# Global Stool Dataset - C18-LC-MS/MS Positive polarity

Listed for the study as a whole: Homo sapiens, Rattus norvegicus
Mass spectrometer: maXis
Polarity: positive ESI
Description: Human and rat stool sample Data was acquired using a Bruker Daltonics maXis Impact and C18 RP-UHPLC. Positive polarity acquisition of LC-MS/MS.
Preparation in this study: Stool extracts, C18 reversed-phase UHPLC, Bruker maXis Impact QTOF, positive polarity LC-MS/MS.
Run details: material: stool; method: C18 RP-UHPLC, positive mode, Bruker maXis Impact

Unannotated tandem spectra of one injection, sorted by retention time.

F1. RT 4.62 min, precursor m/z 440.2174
50-100%:
180.1012
15-50%:
124.0749 / 162.0904 / 317.1494
4-15%:
125.0793 / 134.0984 / 138.0937 / 163.0918 / 166.0856 / 181.1052 / 182.0618 / 182.1111 / 299.1413 / 303.1714 / 314.1629 / 318.1534 / 438.2042 / 440.2149
0-4%:
124.0382 / 156.0729 / 159.0911 / 181.0598 / 193.0990 / 200.0689 / 213.0838 / 244.1159 / 274.0826 / 300.1406

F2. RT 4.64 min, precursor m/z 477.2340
50-100%:
290.1018 / 307.1279
15-50%:
120.0801 / 180.1014 / 229.1545 / 244.0962 / 246.1113 / 291.1043 / 308.1317 / 352.1488
4-15%:
124.0769 / 128.0343 / 130.0871 / 166.0847 / 181.1034 / 219.1481 / 230.1569 / 245.0994 / 254.0793 / 272.0906 / 289.1153 / 307.1882 / 309.1392 / 353.1471
0-4%:
141.1053 / 208.0937 / 292.1109 / 334.1400

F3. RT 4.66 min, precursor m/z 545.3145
50-100%:
120.0818 / 180.0998
15-50%:
112.0855 / 129.1038 / 133.0838 / 136.0725 / 143.1165 / 144.0744 / 158.0932 / 159.0906 / 166.0840 / 167.0821 / 192.1143 / 201.1227 / 206.0853 / 238.1210 / 241.1199 / 249.1237 / 253.1283 / 279.1539 / 285.1273 / 289.1574 / 303.1650 / 316.1315 / 323.1415 / 338.1284 / 394.1097 / 420.1808

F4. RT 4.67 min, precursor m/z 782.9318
50-100%:
186.0859 / 301.1179
15-50%:
120.0827 / 129.1034 / 158.0900 / 169.0583 / 183.0843 / 183.1467 / 199.1046 / 201.1216 / 210.1211 / 227.1013 / 231.1699 / 235.1537 / 242.1853 / 277.1112 / 279.0923 / 284.0896 / 302.1155 / 303.1730 / 414.1983 / 415.1956 / 457.2648 / 525.2228 / 542.2570 / 641.3142 / 683.3627 / 755.4097

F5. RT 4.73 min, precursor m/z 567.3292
50-100%:
180.1024
15-50%:
99.0433 / 111.0415 / 120.0438 / 120.0797 / 124.0739 / 133.0866 / 137.0542 / 143.1152 / 163.0348 / 166.0862 / 181.0549 / 181.1010 / 201.1201 / 235.1243 / 246.0987 / 251.0988 / 251.1212 / 259.1122 / 264.1430 / 276.1281 / 303.1657 / 323.0189 / 338.1688 / 403.1025 / 425.1911 / 444.1716 / 510.2388

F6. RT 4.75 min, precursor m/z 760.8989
50-100%:
201.1221 / 219.1328
15-50%:
129.1014 / 145.0980 / 173.0904 / 173.1278 / 202.1240 / 217.0815 / 229.1201 / 272.1595 / 301.1494 / 303.1665 / 344.1461 / 359.1558 / 400.2175 / 401.2165 / 427.1804 / 445.1892 / 498.2193 / 516.2285 / 580.7991
4-15%:
118.0862 / 180.0998 / 230.1208 / 300.1629 / 587.2625 / 616.8133 / 716.4066

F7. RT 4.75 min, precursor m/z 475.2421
50-100%:
167.0847
15-50%:
162.1105 / 180.1009 / 184.0592
4-15%:
113.0229 / 120.0826 / 122.0607 / 124.0779 / 136.0755 / 156.0656 / 161.1329 / 166.0481 / 166.0834 / 168.0886 / 181.1030 / 182.0915 / 197.1293 / 202.0724 / 220.0855 / 244.0965 / 256.1687 / 290.1002 / 303.1673 / 307.1272 / 325.1547 / 347.1708 / 472.2437 / 473.2523

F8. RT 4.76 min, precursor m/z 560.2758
50-100%:
182.0623 / 255.1283 / 256.1351
15-50%:
180.1016 / 181.0545 / 199.0666 / 200.0722
4-15%:
120.0805 / 136.0751 / 164.0706 / 166.0860 / 183.0659 / 184.0611 / 201.0708 / 238.1258 / 257.1379 / 258.1360 / 262.0834 / 417.1690 / 560.2735
0-4%:
140.0261 / 149.0811 / 235.1148 / 268.1398 / 303.1681 / 313.1384 / 373.1910 / 418.1409

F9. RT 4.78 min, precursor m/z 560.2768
50-100%:
182.0620 / 255.1275 / 256.1340
15-50%:
181.0543 / 199.0651 / 200.0728 / 257.1375
4-15%:
120.0813 / 129.1032 / 164.0690 / 166.0867 / 167.0868 / 168.0992 / 173.1275 / 180.0986 / 183.0650 / 215.1402 / 229.1085 / 238.1247 / 243.1331 / 257.0725 / 258.1322 / 262.0875 / 303.1648 / 304.1703 / 314.1035 / 390.1154 / 560.2805

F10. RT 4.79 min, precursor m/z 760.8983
50-100%:
180.0979 / 201.1210 / 219.1345 / 229.1163 / 303.1693
15-50%:
120.0774 / 133.0631 / 136.0728 / 155.0668 / 156.0767 / 164.0663 / 170.0772 / 173.0905 / 187.1049 / 202.1241 / 220.1361 / 226.1155 / 256.1369 / 270.1093 / 301.1481 / 325.1450 / 344.1459 / 359.1595 / 456.2391 / 517.2420 / 525.1369 / 528.2650 / 567.2985

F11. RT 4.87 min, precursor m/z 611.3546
50-100%:
173.1287 / 180.1013 / 344.1691 / 609.3422
15-50%:
110.0720 / 120.0851 / 123.0814 / 129.1017 / 133.0857 / 136.0766 / 137.0597 / 141.0654 / 182.0589 / 182.0823 / 186.0913 / 247.1285 / 259.1137 / 259.1521 / 285.0723 / 287.1316 / 303.1295 / 303.1720 / 341.1449 / 343.1628 / 345.1505 / 469.2432 / 489.1910 / 596.1940

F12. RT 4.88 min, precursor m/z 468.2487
50-100%:
344.1728
15-50%:
285.1585 / 343.1646 / 345.1756
4-15%:
286.1630 / 468.2472
0-4%:
110.0703 / 120.0803 / 121.0867 / 156.0761 / 164.0675 / 166.0862 / 179.0910 / 180.1001 / 211.1206 / 212.1292 / 225.1374 / 269.1297 / 270.1379 / 271.1424 / 272.1464 / 283.1436 / 284.1491 / 325.1558 / 346.1791 / 347.1767 / 420.2823 / 466.2902

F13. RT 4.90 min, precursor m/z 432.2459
50-100%:
180.1014 / 308.1718
15-50%:
124.0747 / 125.0629 / 129.0712 / 133.1006 / 135.0781 / 138.0902 / 147.0845 / 163.0822 / 163.1249 / 166.0832 / 167.0818 / 168.1004 / 182.0622 / 188.0701 / 189.0188 / 193.0987 / 217.1187 / 257.1260 / 263.1690 / 275.1192 / 290.1081 / 303.1696 / 307.1245 / 310.1518 / 379.1921 / 415.2310

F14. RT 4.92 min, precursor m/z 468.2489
50-100%:
344.1720
15-50%:
285.1598 / 343.1639 / 345.1760
4-15%:
156.0784 / 180.1008 / 284.1464 / 286.1620 / 346.1785 / 468.2464
0-4%:
110.0695 / 121.0876 / 124.0771 / 138.0922 / 181.0547 / 181.1035 / 187.1461 / 212.1282 / 223.1357 / 225.1405 / 225.1635 / 269.1884 / 271.1433 / 301.1595 / 345.2406 / 406.1017 / 466.2452 / 466.2874

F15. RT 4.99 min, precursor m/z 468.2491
50-100%:
344.1728
15-50%:
285.1593 / 343.1639 / 345.1759
4-15%:
271.1448 / 286.1625 / 468.2482
0-4%:
110.0726 / 120.0792 / 156.0779 / 166.0869 / 179.0951 / 180.1014 / 211.1210 / 212.1280 / 225.1375 / 270.1375 / 272.1496 / 283.1464 / 284.1477 / 299.1797 / 342.1553 / 346.1781 / 466.2868

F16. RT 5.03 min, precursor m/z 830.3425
50-100%:
180.1019 / 303.1690
15-50%:
304.1716 / 528.1803
4-15%:
136.0758 / 181.1051 / 403.0922 / 404.0914 / 529.1791 / 830.3527
0-4%:
116.0684 / 124.0748 / 129.1009 / 143.1228 / 144.0615 / 182.0661 / 192.1067 / 197.1255 / 213.1594 / 215.1383 / 256.1370 / 289.1537 / 301.1573 / 445.2187 / 481.1944 / 530.2292 / 531.2245 / 568.1696

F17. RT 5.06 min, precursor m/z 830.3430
50-100%:
180.1014 / 303.1698
15-50%:
120.0809 / 304.1692
4-15%:
124.0739 / 136.0769 / 159.0896 / 171.1187 / 181.1059 / 263.1706 / 294.1381 / 305.1721 / 391.0967 / 403.0954 / 418.2173 / 419.2137 / 431.2748 / 435.2014 / 460.7229 / 466.1885 / 474.2406 / 478.1905 / 494.1963 / 498.2477 / 518.8257 / 528.1829 / 828.3215 / 830.3502

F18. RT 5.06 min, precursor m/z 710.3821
50-100%:
180.1013 / 247.1373
15-50%:
110.0686 / 120.0844 / 130.0850 / 136.0756 / 155.0766 / 166.0862 / 169.0943 / 181.1071 / 182.0799 / 182.1113 / 195.1136 / 209.1082 / 250.1156 / 255.1168 / 257.1352 / 280.1669 / 303.1700 / 319.1562 / 341.1274 / 345.1502 / 373.1242 / 373.2643 / 406.1476 / 420.2277 / 583.2622 / 708.3691

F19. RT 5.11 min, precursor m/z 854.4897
50-100%:
854.4888
15-50%:
166.0859 / 180.1053 / 215.1395
4-15%:
120.0782 / 130.0646 / 130.0829 / 159.0896 / 187.1438 / 189.1201 / 200.1365 / 223.1408 / 237.1208 / 249.0971 / 256.1339 / 303.1702 / 343.1654 / 355.2594 / 393.2314 / 416.1577 / 443.2000 / 495.1960 / 502.2760 / 607.2745 / 686.2799 / 695.3611 / 776.8817 / 852.3049

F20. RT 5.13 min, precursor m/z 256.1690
50-100%:
167.0869
15-50%:
152.0624 / 165.0702
4-15%:
166.0767 / 168.0890
0-4%:
151.0542 / 153.0654

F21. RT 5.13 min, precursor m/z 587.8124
50-100%:
215.1389
15-50%:
180.1004 / 187.1069 / 201.1218 / 217.1326 / 226.1205 / 244.1263 / 245.1266 / 342.1812 / 358.2131
4-15%:
104.0519 / 123.0479 / 124.0743 / 130.0830 / 182.0626 / 199.1788 / 216.1389 / 229.1274 / 246.1317 / 262.1168 / 280.0928 / 315.1087 / 339.1343 / 343.1618 / 345.1925 / 397.1989 / 455.2259 / 463.1642

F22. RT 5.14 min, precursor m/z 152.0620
50-100%:
152.0615
15-50%:
126.0460 / 150.0463
4-15%:
60.0002 / 89.9661 / 102.0447 / 125.0377 / 125.0631 / 137.8492
0-4%:
86.0098 / 100.8778 / 103.8684 / 109.8763 / 109.9492 / 110.0326 / 126.0766 / 133.0101 / 136.0464 / 148.9075

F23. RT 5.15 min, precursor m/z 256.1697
50-100%:
167.0874
15-50%:
152.0627 / 165.0705 / 166.0771 / 168.0891
4-15%:
153.0656
0-4%:
141.0694 / 151.0537 / 169.0919

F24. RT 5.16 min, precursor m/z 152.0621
50-100%:
152.0618
15-50%:
150.0449
4-15%:
102.0474 / 126.0455
0-4%:
46.9798 / 61.9950 / 92.9007 / 96.0790 / 98.0097 / 103.0496 / 105.0732 / 124.0936 / 125.0364 / 127.0496 / 134.0921 / 135.0929 / 137.0878

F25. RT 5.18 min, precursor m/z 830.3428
50-100%:
180.1017 / 303.1695
15-50%:
304.1734
4-15%:
124.0775 / 181.1055 / 299.1360 / 391.0924 / 403.0951 / 528.1782 / 529.1824 / 585.2724
0-4%:
120.0790 / 138.0903 / 162.0911 / 182.1069 / 229.1211 / 243.1354 / 287.1380 / 300.1358 / 301.1158 / 305.1849 / 404.0998 / 526.2445 / 530.1819 / 561.6647 / 567.2528 / 586.2769 / 830.3494

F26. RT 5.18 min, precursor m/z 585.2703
50-100%:
166.0853 / 180.1002 / 295.0733 / 460.1556
15-50%:
136.0693 / 167.0891 / 179.0376 / 182.0590 / 185.0881 / 215.1416 / 238.1289 / 247.1131 / 270.1167 / 275.1269 / 296.0783 / 297.1283 / 301.1578 / 303.1702 / 307.1708 / 313.1377 / 330.1417 / 331.1227 / 332.1400 / 343.1643 / 373.1198 / 461.1542 / 513.1785 / 568.2514

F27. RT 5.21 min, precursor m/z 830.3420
50-100%:
180.1019 / 303.1699
15-50%:
304.1727
4-15%:
181.1047 / 305.1787 / 403.0954 / 528.1793 / 529.1797
0-4%:
116.0712 / 120.0802 / 124.0748 / 136.0763 / 151.0349 / 159.0861 / 166.0875 / 201.0879 / 299.1391 / 301.1510 / 391.0943 / 404.0992 / 405.0995 / 425.2080 / 484.2925 / 501.2329 / 530.1760 / 585.2656 / 693.2686 / 828.4614

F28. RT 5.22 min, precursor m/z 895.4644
50-100%:
187.1066
15-50%:
159.0934 / 166.0845 / 171.1135 / 180.1034 / 209.0928 / 213.1222 / 244.0917 / 289.1536 / 301.1532 / 303.1731 / 339.1632 / 345.1638 / 357.1791 / 425.0728 / 468.1859 / 511.2491 / 605.1843 / 624.3256 / 728.3425
4-15%:
119.9742 / 148.0765 / 298.1388 / 317.1591 / 494.0594 / 592.2809 / 640.8835 / 866.3630

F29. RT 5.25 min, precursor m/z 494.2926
50-100%:
396.3251 / 398.3394
15-50%:
166.0856 / 180.1027 / 184.0719 / 397.3295 / 414.3381 / 415.3417 / 494.2948
4-15%:
124.0734 / 145.0947 / 147.1187 / 148.0709 / 150.0875 / 179.0930 / 180.0453 / 181.1048 / 182.0675 / 237.1489 / 311.1082 / 328.2172 / 339.1273 / 343.1617 / 368.1647 / 372.2086 / 373.2056 / 422.1035 / 491.3398

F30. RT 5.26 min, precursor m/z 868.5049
50-100%:
868.5038
0-4%:
86.9821 / 136.0731 / 163.0405 / 165.0934 / 166.0830 / 180.1012 / 210.0821 / 217.0733 / 227.1052 / 229.1510 / 247.0571 / 303.1663 / 317.0945 / 323.1917 / 348.1318 / 389.1855 / 416.2465 / 440.1834 / 441.1748 / 459.2096 / 564.2343 / 567.1983 / 592.3212 / 680.2159 / 725.3591 / 865.4601 / 866.3436

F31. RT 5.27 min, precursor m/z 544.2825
50-100%:
180.1010 / 345.1261
15-50%:
124.0746 / 164.0693 / 166.0845 / 180.0469 / 182.0639 / 256.1342 / 303.1692 / 346.1289 / 363.1341 / 401.1854
4-15%:
125.0270 / 148.0772 / 152.0526 / 156.0767 / 181.1053 / 236.1114 / 238.1278 / 301.1516 / 343.1670 / 399.3405 / 402.1973 / 421.1599 / 470.2085 / 526.2711 / 542.3407 / 544.2810

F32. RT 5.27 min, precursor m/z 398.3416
50-100%:
398.3409
4-15%:
120.0796 / 125.0896 / 133.0642 / 138.0938 / 143.0810 / 151.0373 / 162.0932 / 166.0866 / 185.1320 / 198.0972 / 215.1041 / 222.1234 / 233.0915 / 253.1307 / 273.1198 / 273.1523 / 275.1357 / 276.0881 / 276.1004 / 276.1281 / 343.1672 / 359.1058 / 364.2431
0-4%:
180.1006 / 208.0386 / 235.1176 / 340.1557

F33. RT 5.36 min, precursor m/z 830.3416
50-100%:
180.1015 / 303.1705
15-50%:
403.0959
4-15%:
181.1050 / 304.1724 / 528.1787 / 529.1820 / 530.1929
0-4%:
124.0759 / 126.0927 / 138.0923 / 182.1076 / 305.1789 / 391.0951 / 392.0998 / 404.0999 / 405.0981 / 531.1929 / 591.3203

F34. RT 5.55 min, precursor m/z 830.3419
50-100%:
180.1015 / 303.1696
15-50%:
304.1719 / 403.0942
4-15%:
181.1048 / 391.0933 / 528.1779 / 529.1818
0-4%:
124.0752 / 138.0905 / 179.0919 / 182.1075 / 232.0963 / 237.1226 / 305.1763 / 353.2477 / 355.2635 / 371.2572 / 373.2733 / 404.0956 / 405.1000 / 530.1870

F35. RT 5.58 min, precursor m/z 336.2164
50-100%:
133.0663 / 147.1177 / 148.1174 / 274.2115 / 275.1266 / 292.1144 / 336.2160
15-50%:
107.0709 / 119.0864 / 126.0985 / 129.0743 / 133.1010 / 144.1034 / 164.9961 / 166.0867 / 175.1087 / 179.1143 / 180.1010 / 181.0589 / 199.0295 / 201.1260 / 208.0956 / 209.1337 / 235.0579 / 256.1557 / 267.2121 / 277.1409 / 334.2750

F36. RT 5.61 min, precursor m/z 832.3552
50-100%:
180.1014
15-50%:
303.1696
4-15%:
181.1042 / 304.1732 / 305.1830 / 403.0938 / 528.1771 / 529.1816 / 530.1914
0-4%:
120.0797 / 124.0755 / 126.0901 / 138.0896 / 182.1076 / 187.1105 / 291.1719 / 293.1931 / 306.1865 / 323.1934 / 345.1454 / 346.1420 / 391.0988 / 404.0978 / 405.0988 / 470.2221 / 492.2031 / 531.1982

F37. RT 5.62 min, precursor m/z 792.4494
50-100%:
180.1009 / 792.4459
15-50%:
116.0678 / 120.0780 / 129.1021 / 136.0719 / 163.0360 / 166.0835 / 181.1015 / 187.1034 / 197.1299 / 199.1091 / 199.1390 / 201.1181 / 229.1490 / 301.1575 / 304.1772 / 343.1633 / 345.1422 / 363.1887 / 367.1619 / 399.2519 / 468.2487 / 492.2146 / 615.3625 / 748.4504 / 748.4866 / 749.4811

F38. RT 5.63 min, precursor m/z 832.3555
50-100%:
180.1012
15-50%:
303.1692
4-15%:
181.1047 / 304.1715 / 305.1851 / 391.0948 / 403.0929 / 528.1823 / 530.1910
0-4%:
120.0818 / 121.0811 / 124.0739 / 138.0909 / 182.1073 / 275.0879 / 291.1306 / 306.1853 / 345.1411 / 346.1550 / 404.0946 / 405.1023 / 467.2337 / 492.2048 / 529.1752 / 530.2819 / 531.2010 / 591.3135 / 832.3604

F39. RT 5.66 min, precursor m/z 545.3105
50-100%:
421.2341
15-50%:
271.1439 / 297.1592 / 298.1667 / 419.2194 / 420.2264 / 422.2372 / 545.3149
4-15%:
124.0763 / 130.0876 / 166.0870 / 180.1006 / 257.1200 / 272.1440 / 277.2105 / 295.1380 / 296.1481 / 299.1660 / 303.1648 / 343.1659 / 344.1663 / 404.1881 / 405.2065 / 406.2122 / 407.2134 / 423.2393 / 529.3499 / 543.2917

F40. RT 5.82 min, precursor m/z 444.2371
50-100%:
167.0848
15-50%:
168.0872
4-15%:
115.0344 / 119.0871 / 129.1006 / 141.0665 / 145.1025 / 147.1190 / 157.1006 / 159.1143 / 161.1299 / 165.0680 / 166.0847 / 171.1187 / 180.1013 / 182.0604 / 239.1410 / 309.0846 / 343.1647 / 345.1736 / 371.2221 / 387.2373
0-4%:
109.1003 / 137.0938 / 164.0708 / 301.1529 / 313.2112 / 338.2119

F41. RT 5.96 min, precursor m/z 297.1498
50-100%:
136.9220 / 154.9308 / 172.9395
15-50%:
98.0936 / 99.0770 / 105.0688 / 109.0609 / 133.0649 / 144.1051 / 167.0375 / 171.0302 / 175.1147 / 176.1051 / 177.0612 / 177.9432 / 187.0889 / 190.9516 / 200.1277 / 205.1130 / 211.1204 / 216.1085 / 218.1206 / 227.1333 / 231.8699 / 241.0753 / 249.1626 / 252.0937 / 281.1711

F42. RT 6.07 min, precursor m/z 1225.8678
50-100%:
355.2620 / 373.2723
15-50%:
356.2646 / 374.2747 / 391.2828
4-15%:
337.2494 / 375.2787 / 392.2848 / 799.5684 / 817.5802 / 818.5873
0-4%:
147.1144 / 159.1199 / 180.0982 / 195.1369 / 213.1647 / 303.1648 / 304.1730 / 319.2384 / 338.2546 / 353.2480 / 357.2653 / 391.3584 / 409.2901 / 591.3147 / 781.5612 / 800.5674 / 883.1754

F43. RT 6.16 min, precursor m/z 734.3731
50-100%:
180.1011 / 303.1689
15-50%:
307.1274 / 343.1649 / 432.2103
4-15%:
124.0744 / 166.0850 / 180.0461 / 181.1038 / 291.1716 / 295.1277 / 304.1726 / 305.1709 / 308.1307 / 344.1692 / 433.2120 / 466.2268 / 490.2306 / 591.3145 / 592.3158
0-4%:
201.1184 / 256.1377 / 309.1394 / 434.2239 / 468.2482 / 469.2552 / 597.2654 / 734.3818

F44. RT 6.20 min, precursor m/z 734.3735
50-100%:
180.1007 / 303.1691 / 307.1276
4-15%:
124.0752 / 166.0881 / 181.1039 / 295.1287 / 304.1747 / 308.1286 / 343.1628 / 344.1664 / 392.3082 / 432.2132 / 468.2469 / 591.3217 / 593.3329
0-4%:
147.1081 / 225.1216 / 279.1341 / 309.1358 / 355.2570 / 403.2042 / 407.2227 / 433.2165 / 466.2146 / 467.2435 / 592.3165 / 594.3524

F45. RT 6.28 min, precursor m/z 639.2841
50-100%:
148.0756 / 180.1007
15-50%:
149.0805 / 166.0833 / 180.0476 / 208.0961 / 273.1599 / 289.1447 / 290.1357 / 301.0977 / 301.1520 / 303.1685 / 308.1122 / 328.1241 / 373.1169 / 374.1259 / 375.1316 / 389.1093 / 391.1306 / 393.1699 / 398.2059 / 456.2099 / 467.2333 / 498.2039 / 500.2158 / 512.1862 / 514.1946 / 639.2837

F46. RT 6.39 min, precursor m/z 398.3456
50-100%:
398.3466
4-15%:
98.0963
0-4%:
126.1272

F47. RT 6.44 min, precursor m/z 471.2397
50-100%:
133.1007 / 145.1000 / 147.1181 / 157.0999 / 161.1301 / 199.1471 / 201.1641 / 253.1937 / 309.2577 / 355.2605 / 469.3329
15-50%:
109.1011 / 119.0846 / 121.1025 / 134.1034 / 135.1181 / 149.1327 / 171.1166 / 180.0994 / 187.1478 / 213.1622 / 215.1790 / 281.2222 / 310.2607 / 337.2477 / 343.1636 / 356.2683 / 407.2223

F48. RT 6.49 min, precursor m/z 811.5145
50-100%:
357.2760
15-50%:
358.2815
4-15%:
159.1152 / 166.0847 / 175.1451 / 181.1186 / 189.1648 / 195.1319 / 203.1422 / 215.1739 / 229.1935 / 247.1694 / 261.1511 / 261.1737 / 275.2061 / 291.1634 / 303.1695 / 319.2441 / 322.2663 / 323.2188 / 339.2683 / 340.2739 / 343.1646 / 355.2602 / 356.2613 / 359.2876 / 373.2723 / 390.2899

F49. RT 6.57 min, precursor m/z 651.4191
50-100%:
390.2991
15-50%:
180.1045 / 223.1417 / 262.1288 / 303.1721 / 391.3042
4-15%:
147.1192 / 167.0905 / 192.1012 / 209.1276 / 216.1237 / 217.1168 / 234.1148 / 235.1174 / 236.1294 / 244.1187 / 245.1240 / 301.1595 / 339.1204 / 357.2771 / 360.1949 / 361.2021 / 372.2868 / 373.2898 / 397.2952 / 486.3329 / 531.3725 / 651.4190

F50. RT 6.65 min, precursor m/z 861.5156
50-100%:
355.2624 / 373.2734
15-50%:
309.2567 / 310.2596 / 337.2505 / 389.2656 / 391.2818 / 395.2565
4-15%:
139.0383 / 145.1034 / 201.1693 / 289.1567 / 303.1754 / 319.2415 / 327.2633 / 338.2565 / 343.1627 / 356.2639 / 357.2723 / 368.1823 / 371.2570 / 374.2791 / 390.2672 / 392.2852 / 395.3022 / 446.2421 / 591.3198 / 593.3279

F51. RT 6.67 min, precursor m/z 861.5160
50-100%:
355.2617 / 373.2724
15-50%:
180.1035 / 245.1522 / 309.2554 / 337.2487 / 356.2652 / 374.2722 / 389.2660 / 391.2795 / 395.2512
4-15%:
147.1170 / 255.1706 / 256.1384 / 289.1523 / 303.1702 / 338.2494 / 353.2484 / 357.2669 / 368.1897 / 372.2632 / 375.2816 / 390.1660 / 390.2693 / 392.2828 / 589.2069 / 591.3127 / 593.3199
